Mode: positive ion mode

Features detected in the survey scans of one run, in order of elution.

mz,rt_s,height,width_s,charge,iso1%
396.316,726,1.8e1,2,-,-
476.239,727,2.7e1,6,-,-
158.007,727,2.4e1,4,-,-
140.999,727,2.3e1,3,-,-
703.335,727,1.7e1,2,-,-
456.277,728,3.6e1,3,-,-
436.253,728,5.2e1,7,-,-
130.973,728,1.5e1,10,-,-
158.961,729,4.1e1,10,-,-
143.961,730,2.9e1,7,-,-
296.129,730,1.5e1,5,-,-
518.285,731,7.7e1,4,-,-
598.216,732,2.5e1,4,-,-
276.622,732,1.7e1,6,-,-
113.019,732,1.8e1,6,-,-
140.996,733,2.2e1,12,-,-
619.234,734,1.9e1,9,-,-
240.091,734,3.2e1,4,-,-
412.187,735,2.6e1,6,-,-
289.624,736,2.5e1,4,-,-
113.968,737,2.7e1,8,-,-
277.202,737,2.6e1,3,-,-
455.187,737,1.6e1,4,-,-
141.959,737,3.6e1,3,-,-
113.017,737,2.1e1,3,-,-
679.360,737,1.5e1,4,-,-
433.213,738,2.7e1,6,-,-
415.205,738,2.6e1,4,-,-
158.965,739,4.3e1,5,-,-
243.875,739,1.5e1,5,-,-
128.956,741,1.8e1,8,-,-
143.964,742,3.1e1,18,-,-
321.178,742,1.3e1,7,-,-
145.951,743,1.4e1,4,-,-
139.990,743,4.9e1,49,-,-
158.004,743,2.7e1,6,-,-
529.219,744,1.9e1,4,-,-
839.419,744,3.1e1,5,-,-
158.959,745,3.9e1,5,-,-
111.521,745,2.6e1,4,-,-
115.972,746,1.9e1,7,-,-
130.969,746,1.5e1,12,-,-
184.983,747,3.9e1,15,-,-
158.008,747,1.9e1,5,-,-
165.981,747,1.7e1,5,-,-
112.518,748,1.5e1,4,-,-
141.962,748,3.6e1,7,-,-
481.287,748,3.5e1,6,-,-
243.880,748,1.7e1,5,-,-
128.951,749,1.7e1,3,-,-
263.229,750,1.4e1,8,-,-
182.955,751,2.4e1,4,-,-
544.284,751,2.2e1,5,-,-
539.279,752,2.9e1,5,-,-
143.961,752,3.2e1,5,-,-
113.969,752,2.9e1,18,-,-
337.258,752,1.7e1,5,-,-
184.982,754,3.5e1,6,-,-
149.026,754,4.6e1,5,-,-
149.023,755,5.6e1,8,-,-
140.995,755,3.2e1,6,-,-
839.423,755,2.7e1,6,-,-
279.146,755,1.4e1,7,-,-
140.958,756,1.4e1,5,-,-
158.962,757,3.3e1,15,-,-
115.966,757,2.3e1,7,-,-
154.972,758,2.1e1,3,-,-
840.436,760,1.4e1,4,-,-
130.971,760,1.4e1,5,-,-
184.983,761,5.0e1,16,-,-
154.966,761,1.5e1,4,-,-
223.977,762,1.8e1,5,-,-
117.959,762,1.7e1,6,-,-
113.021,762,2.1e1,10,-,-
128.953,763,1.6e1,11,-,-
581.263,763,1.3e1,4,-,-
580.274,764,3.4e1,5,-,-
839.430,764,3.2e1,16,-,-
112.521,764,2.3e1,28,-,-
546.282,764,8.1e1,6,1,29
141.956,764,2.9e1,6,-,-
100.016,765,1.7e1,23,-,-
623.332,765,1.7e1,3,-,-
140.995,765,2.8e1,5,-,-
622.315,766,6.6e1,5,-,-
165.986,767,1.8e1,13,-,-
243.883,767,1.8e1,4,-,-
303.678,767,3.0e1,3,-,-
813.407,767,2.4e1,4,-,-
145.953,767,1.6e1,7,-,-
140.999,768,3.0e1,3,-,-
335.239,768,2.5e1,5,-,-
145.958,770,2.0e1,3,-,-
137.966,770,1.5e1,7,-,-
113.966,770,2.7e1,4,-,-
223.989,770,1.6e1,6,-,-
101.075,771,1.6e1,2,-,-
140.998,772,2.3e1,4,-,-
489.234,772,2.2e1,4,-,-
840.442,772,1.7e1,3,-,-
